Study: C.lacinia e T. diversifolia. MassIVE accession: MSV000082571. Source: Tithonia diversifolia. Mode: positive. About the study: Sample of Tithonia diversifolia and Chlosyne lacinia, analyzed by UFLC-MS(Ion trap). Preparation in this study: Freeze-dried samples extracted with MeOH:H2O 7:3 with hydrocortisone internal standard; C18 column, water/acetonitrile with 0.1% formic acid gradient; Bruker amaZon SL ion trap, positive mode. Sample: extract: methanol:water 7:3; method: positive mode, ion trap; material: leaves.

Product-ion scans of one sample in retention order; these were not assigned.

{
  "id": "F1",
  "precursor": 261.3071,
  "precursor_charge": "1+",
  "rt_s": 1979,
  "msms": [[123.086, 219], [173.179, 214], [197.148, 114], [201.173, 12], [203.137, 239], [213.148, 118], [215.210, 412], [225.148, 145], [242.148, 31], [243.186, 999]]
}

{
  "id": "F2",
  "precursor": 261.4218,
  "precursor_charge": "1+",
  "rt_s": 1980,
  "msms": [[119.148, 81], [183.180, 107], [197.117, 66], [199.148, 156], [201.054, 186], [215.147, 999], [216.211, 364], [217.211, 288], [225.126, 130], [243.105, 985]]
}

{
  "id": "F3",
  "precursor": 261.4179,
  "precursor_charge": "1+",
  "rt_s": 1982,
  "msms": [[171.211, 119], [197.180, 82], [201.186, 53], [215.158, 826], [217.074, 180], [243.212, 999]]
}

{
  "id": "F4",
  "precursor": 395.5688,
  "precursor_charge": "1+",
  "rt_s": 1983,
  "msms": [[127.150, 25], [135.146, 23], [139.182, 93], [161.199, 31], [187.152, 25], [195.219, 36], [209.186, 80], [215.231, 28], [223.226, 192], [229.274, 31], [237.233, 180], [251.246, 194], [252.248, 36], [261.259, 43], [265.256, 210], [279.296, 202], [293.296, 209], [307.348, 155], [317.393, 44], [321.308, 153], [377.372, 999], [378.424, 62]]
}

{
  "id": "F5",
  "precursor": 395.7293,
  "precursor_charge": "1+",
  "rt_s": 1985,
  "msms": [[135.173, 37], [139.154, 140], [163.201, 71], [181.209, 50], [189.208, 57], [195.238, 104], [201.172, 39], [205.209, 56], [209.230, 85], [223.237, 187], [237.216, 221], [251.269, 416], [261.288, 41], [265.249, 256], [275.251, 55], [279.248, 157], [293.326, 307], [307.290, 245], [321.291, 180], [335.361, 132], [377.360, 999], [378.383, 153]]
}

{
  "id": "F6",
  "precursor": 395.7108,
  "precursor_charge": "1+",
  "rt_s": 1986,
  "msms": [[139.149, 79], [209.212, 130], [210.266, 54], [223.248, 231], [233.275, 53], [237.248, 192], [241.277, 60], [251.249, 309], [261.195, 74], [265.240, 338], [275.277, 55], [279.269, 334], [280.290, 50], [293.315, 208], [303.267, 46], [307.308, 168], [321.343, 110], [331.363, 133], [335.339, 156], [359.345, 106], [377.416, 999], [378.387, 129]]
}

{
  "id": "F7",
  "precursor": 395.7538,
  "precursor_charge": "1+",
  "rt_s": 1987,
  "msms": [[139.154, 59], [167.206, 65], [191.199, 72], [195.202, 55], [201.211, 57], [209.219, 84], [223.230, 185], [233.242, 58], [237.188, 145], [238.210, 47], [251.228, 180], [265.262, 258], [279.301, 342], [293.256, 184], [299.316, 95], [307.329, 137], [321.334, 242], [331.371, 62], [335.393, 71], [353.430, 49], [377.376, 999], [378.344, 176]]
}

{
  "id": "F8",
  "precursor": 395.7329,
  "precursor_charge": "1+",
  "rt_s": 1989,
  "msms": [[127.118, 77], [139.106, 133], [149.189, 68], [177.117, 40], [195.132, 43], [209.218, 94], [223.229, 138], [224.148, 41], [237.208, 300], [251.228, 358], [265.258, 233], [266.242, 46], [279.277, 311], [293.344, 268], [299.305, 69], [307.286, 376], [308.350, 41], [321.345, 168], [335.369, 123], [359.387, 52], [377.409, 999], [378.451, 150]]
}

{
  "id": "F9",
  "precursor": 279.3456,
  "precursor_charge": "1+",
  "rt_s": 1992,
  "msms": [[149.103, 166], [167.210, 74], [191.137, 40], [201.042, 208], [205.007, 157], [215.242, 29], [219.111, 999], [223.086, 51], [233.023, 54], [235.086, 111], [252.241, 31], [262.305, 103]]
}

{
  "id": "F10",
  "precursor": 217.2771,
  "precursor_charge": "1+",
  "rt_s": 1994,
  "msms": [[156.116, 999], [189.427, 692]]
}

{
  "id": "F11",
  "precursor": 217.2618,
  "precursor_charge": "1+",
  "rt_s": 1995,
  "msms": [[138.992, 999], [173.148, 297], [175.083, 197], [188.148, 303], [193.115, 150]]
}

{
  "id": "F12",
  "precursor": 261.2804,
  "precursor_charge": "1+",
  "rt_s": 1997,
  "msms": [[175.209, 47], [187.180, 147], [197.179, 290], [201.149, 130], [215.142, 717], [218.118, 190], [219.272, 42], [233.242, 343], [243.148, 999]]
}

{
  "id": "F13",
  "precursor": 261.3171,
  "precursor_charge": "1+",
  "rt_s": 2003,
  "msms": [[175.969, 255], [199.201, 353], [201.148, 386], [203.120, 373], [215.192, 999], [243.138, 559]]
}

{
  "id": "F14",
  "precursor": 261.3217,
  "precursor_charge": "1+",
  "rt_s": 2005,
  "msms": [[111.041, 285], [165.101, 126], [171.148, 87], [197.117, 181], [199.241, 86], [201.143, 17], [203.148, 79], [215.190, 999], [243.205, 17]]
}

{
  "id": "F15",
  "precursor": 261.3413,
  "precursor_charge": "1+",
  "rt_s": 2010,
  "msms": [[171.211, 126], [197.240, 175], [203.117, 860], [215.179, 999], [217.112, 40], [243.164, 970]]
}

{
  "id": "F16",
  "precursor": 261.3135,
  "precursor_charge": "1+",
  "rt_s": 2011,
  "msms": [[189.166, 173], [199.242, 125], [201.117, 99], [203.116, 30], [204.929, 51], [215.141, 103], [216.992, 102], [225.182, 242], [233.211, 121], [243.156, 999]]
}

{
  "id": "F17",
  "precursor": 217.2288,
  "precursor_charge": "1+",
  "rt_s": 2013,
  "msms": [[188.179, 999]]
}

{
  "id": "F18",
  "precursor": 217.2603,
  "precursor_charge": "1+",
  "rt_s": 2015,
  "msms": [[98.236, 20], [130.177, 79], [175.093, 999], [199.178, 49]]
}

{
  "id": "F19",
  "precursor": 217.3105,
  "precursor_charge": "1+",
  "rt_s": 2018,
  "msms": [[176.053, 999]]
}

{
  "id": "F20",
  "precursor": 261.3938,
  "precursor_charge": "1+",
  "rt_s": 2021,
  "msms": [[171.148, 45], [173.210, 37], [174.211, 171], [197.137, 236], [201.116, 63], [203.148, 49], [205.211, 192], [215.187, 637], [220.022, 13], [243.161, 999]]
}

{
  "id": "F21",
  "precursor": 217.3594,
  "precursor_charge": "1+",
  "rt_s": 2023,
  "msms": [[135.209, 309], [189.273, 999], [193.054, 846]]
}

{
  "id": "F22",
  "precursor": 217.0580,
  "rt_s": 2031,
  "msms": [[174.956, 999]]
}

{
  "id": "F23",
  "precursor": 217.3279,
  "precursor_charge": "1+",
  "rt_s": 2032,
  "msms": [[174.929, 999]]
}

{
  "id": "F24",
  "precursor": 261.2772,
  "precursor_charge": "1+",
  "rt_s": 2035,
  "msms": [[187.179, 350], [197.211, 488], [215.238, 999], [219.272, 60], [242.902, 343], [243.123, 288]]
}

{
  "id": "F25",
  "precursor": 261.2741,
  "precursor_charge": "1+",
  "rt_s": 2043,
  "msms": [[138.053, 243], [157.304, 594], [215.053, 228], [217.114, 139], [243.339, 999]]
}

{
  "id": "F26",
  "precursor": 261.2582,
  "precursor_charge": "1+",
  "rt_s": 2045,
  "msms": [[153.049, 15], [171.054, 75], [173.117, 251], [187.148, 51], [201.156, 69], [215.242, 144], [217.210, 130], [229.178, 67], [243.123, 999]]
}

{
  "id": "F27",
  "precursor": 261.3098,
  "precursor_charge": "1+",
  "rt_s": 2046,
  "msms": [[165.085, 345], [197.199, 21], [203.179, 136], [215.242, 580], [225.178, 999], [243.209, 748]]
}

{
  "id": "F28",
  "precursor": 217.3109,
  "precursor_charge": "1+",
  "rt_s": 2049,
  "msms": [[177.011, 127], [199.211, 999]]
}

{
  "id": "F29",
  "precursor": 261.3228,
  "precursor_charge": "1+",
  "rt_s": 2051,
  "msms": [[197.055, 118], [201.242, 345], [215.234, 304], [219.145, 43], [233.928, 134], [243.125, 999]]
}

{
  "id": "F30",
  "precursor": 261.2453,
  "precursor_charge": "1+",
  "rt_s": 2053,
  "msms": [[172.148, 283], [201.023, 428], [215.159, 999], [233.117, 736], [242.110, 31], [243.086, 198]]
}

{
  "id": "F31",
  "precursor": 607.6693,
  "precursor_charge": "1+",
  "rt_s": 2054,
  "msms": [[607.432, 999], [607.580, 152]]
}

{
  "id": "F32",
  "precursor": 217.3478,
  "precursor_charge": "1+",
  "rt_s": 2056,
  "msms": [[148.867, 999], [160.166, 37], [175.242, 313], [177.117, 588]]
}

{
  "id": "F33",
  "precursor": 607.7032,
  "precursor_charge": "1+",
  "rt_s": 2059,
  "msms": [[607.395, 999], [607.539, 115]]
}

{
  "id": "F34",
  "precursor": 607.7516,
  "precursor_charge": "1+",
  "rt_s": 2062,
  "msms": [[607.423, 999], [607.588, 102]]
}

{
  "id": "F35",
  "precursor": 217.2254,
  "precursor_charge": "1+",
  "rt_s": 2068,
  "msms": [[81.084, 235], [119.146, 402], [149.147, 448], [174.989, 183], [187.991, 999]]
}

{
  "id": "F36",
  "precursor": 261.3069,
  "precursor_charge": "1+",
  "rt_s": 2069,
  "msms": [[187.211, 371], [225.177, 88], [234.209, 112], [243.067, 999], [243.237, 260]]
}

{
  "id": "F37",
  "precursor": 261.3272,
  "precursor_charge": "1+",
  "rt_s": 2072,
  "msms": [[168.958, 97], [173.117, 366], [201.130, 335], [215.117, 999], [243.034, 800], [243.260, 349]]
}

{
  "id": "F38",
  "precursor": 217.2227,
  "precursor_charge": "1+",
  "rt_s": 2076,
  "msms": [[177.148, 197], [192.992, 999], [193.930, 464]]
}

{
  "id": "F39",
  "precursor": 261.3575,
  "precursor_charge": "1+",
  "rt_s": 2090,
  "msms": [[133.176, 33], [183.210, 65], [215.257, 999], [219.958, 40], [225.116, 83], [242.242, 199]]
}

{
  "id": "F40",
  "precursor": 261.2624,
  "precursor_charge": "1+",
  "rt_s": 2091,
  "msms": [[124.960, 50], [159.054, 120], [171.179, 51], [173.148, 142], [187.174, 14], [201.055, 51], [215.174, 999], [225.173, 13], [243.177, 867]]
}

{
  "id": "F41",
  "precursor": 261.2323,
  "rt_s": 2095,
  "msms": [[177.117, 727], [182.955, 76], [215.273, 680], [243.148, 999]]
}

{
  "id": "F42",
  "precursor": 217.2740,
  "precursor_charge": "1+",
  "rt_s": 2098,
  "msms": [[81.167, 999], [157.083, 90], [158.179, 687]]
}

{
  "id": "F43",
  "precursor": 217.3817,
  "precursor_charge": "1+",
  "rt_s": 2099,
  "msms": [[81.256, 999], [107.106, 25], [130.115, 70]]
}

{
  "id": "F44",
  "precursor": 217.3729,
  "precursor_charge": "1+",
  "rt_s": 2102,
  "msms": [[81.054, 999]]
}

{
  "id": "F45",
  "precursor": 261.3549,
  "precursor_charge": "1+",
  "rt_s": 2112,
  "msms": [[149.085, 281], [162.172, 27], [171.147, 128], [199.117, 201], [201.241, 129], [207.242, 999], [215.242, 455], [216.242, 820], [243.211, 572]]
}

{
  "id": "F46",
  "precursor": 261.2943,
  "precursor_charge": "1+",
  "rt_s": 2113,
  "msms": [[181.199, 36], [200.991, 377], [215.055, 814], [242.118, 592], [243.116, 999]]
}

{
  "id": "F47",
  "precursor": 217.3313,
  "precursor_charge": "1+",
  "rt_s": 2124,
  "msms": [[188.148, 999]]
}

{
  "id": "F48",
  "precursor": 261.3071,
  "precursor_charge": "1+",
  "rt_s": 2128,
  "msms": [[108.113, 349], [153.149, 182], [199.179, 238], [215.148, 64], [243.203, 999]]
}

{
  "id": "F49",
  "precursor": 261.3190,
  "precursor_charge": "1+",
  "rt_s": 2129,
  "msms": [[215.177, 284], [217.242, 434], [225.055, 999], [243.146, 107], [249.178, 492]]
}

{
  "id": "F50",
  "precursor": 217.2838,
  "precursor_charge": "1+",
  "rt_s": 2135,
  "msms": [[81.085, 999], [91.241, 513]]
}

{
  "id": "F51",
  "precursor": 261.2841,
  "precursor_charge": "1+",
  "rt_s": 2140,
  "msms": [[187.180, 827], [217.147, 410], [233.242, 214], [242.992, 999]]
}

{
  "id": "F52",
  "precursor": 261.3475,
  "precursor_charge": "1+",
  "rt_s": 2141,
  "msms": [[199.111, 999]]
}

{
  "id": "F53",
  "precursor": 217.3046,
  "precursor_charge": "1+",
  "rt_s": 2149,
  "msms": [[81.273, 775], [174.147, 999]]
}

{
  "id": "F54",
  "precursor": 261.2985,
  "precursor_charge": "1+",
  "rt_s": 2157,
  "msms": [[181.053, 266], [194.052, 72], [201.205, 999], [203.210, 217], [215.179, 112], [218.179, 176], [219.055, 542], [243.226, 230]]
}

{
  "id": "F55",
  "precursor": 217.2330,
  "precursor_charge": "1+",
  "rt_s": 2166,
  "msms": [[81.043, 122], [149.148, 972], [189.180, 999]]
}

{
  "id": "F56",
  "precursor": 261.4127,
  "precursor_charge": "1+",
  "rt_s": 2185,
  "msms": [[124.961, 488], [136.167, 42], [194.023, 588], [243.273, 999]]
}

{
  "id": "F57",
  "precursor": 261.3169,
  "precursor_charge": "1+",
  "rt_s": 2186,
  "msms": [[108.242, 682], [143.198, 37], [215.148, 999]]
}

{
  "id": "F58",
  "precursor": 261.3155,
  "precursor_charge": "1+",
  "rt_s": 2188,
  "msms": [[215.249, 152], [219.146, 46], [242.304, 478], [243.152, 999]]
}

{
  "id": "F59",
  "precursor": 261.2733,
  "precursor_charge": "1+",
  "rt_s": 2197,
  "msms": [[108.020, 50], [187.242, 169], [231.118, 999], [243.329, 50]]
}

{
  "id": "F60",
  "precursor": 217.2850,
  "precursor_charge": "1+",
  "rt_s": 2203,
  "msms": [[81.054, 999], [171.114, 233]]
}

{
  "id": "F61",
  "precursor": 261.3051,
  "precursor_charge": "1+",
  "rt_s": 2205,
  "msms": [[191.898, 182], [193.086, 130], [198.992, 881], [215.161, 446], [218.117, 999], [219.179, 147]]
}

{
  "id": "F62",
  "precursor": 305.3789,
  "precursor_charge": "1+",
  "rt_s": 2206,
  "msms": [[130.054, 163], [207.899, 613], [236.835, 363], [243.178, 375], [259.023, 556], [276.927, 201], [281.961, 294], [286.304, 999]]
}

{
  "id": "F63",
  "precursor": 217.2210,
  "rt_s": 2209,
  "msms": [[81.142, 999]]
}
